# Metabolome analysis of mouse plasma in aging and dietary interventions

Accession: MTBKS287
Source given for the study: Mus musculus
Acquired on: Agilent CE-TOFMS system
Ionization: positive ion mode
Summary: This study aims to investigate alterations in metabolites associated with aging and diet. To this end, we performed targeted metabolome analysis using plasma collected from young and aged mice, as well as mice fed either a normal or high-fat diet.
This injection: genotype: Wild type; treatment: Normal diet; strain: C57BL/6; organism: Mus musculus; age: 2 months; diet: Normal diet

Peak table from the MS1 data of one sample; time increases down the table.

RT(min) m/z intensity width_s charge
12.78 67.195 3.2e3 7 -
12.78 297.245 2.8e3 5 -
12.79 68.020 4.1e3 15 -
12.80 93.050 3.3e3 7 -
12.81 139.051 4.0e3 5 -
12.84 210.137 1.2e4 5 -
12.84 97.211 2.7e3 8 -
12.84 98.021 2.7e3 6 -
12.88 55.037 1.0e4 13 -
12.89 153.031 6.6e3 22 -
12.89 297.239 2.8e3 13 -
12.89 67.271 2.7e3 7 -
12.90 93.051 3.4e3 31 -
12.90 66.959 3.2e3 5 -
12.91 425.220 6.3e3 6 -
12.92 162.991 4.5e3 23 -
12.92 413.323 3.9e3 209 -
12.94 425.213 6.3e3 27 -
12.97 66.253 8.0e3 7 -
12.97 68.016 4.1e3 4 -
13.00 135.027 3.0e3 73 -
13.01 66.343 6.6e3 11 -
13.02 87.081 2.8e3 25 -
13.04 66.315 7.0e3 6 -
13.04 116.996 4.8e3 11 -
13.04 67.332 2.7e3 11 -
13.07 83.149 2.6e3 43 -
13.08 66.399 5.7e3 7 -
13.09 267.235 2.6e3 9 -
13.10 425.219 6.7e3 11 -
13.10 107.069 3.8e3 7 -
13.11 385.298 2.7e3 12 -
13.11 297.239 2.6e3 4 -
13.12 129.033 5.4e3 474 -
13.14 67.214 2.9e3 7 -
13.15 67.266 2.8e3 6 -
13.16 68.019 4.1e3 14 -
13.16 66.851 3.5e3 6 -
13.17 457.353 3.0e3 249 1
13.18 93.053 3.3e3 5 -
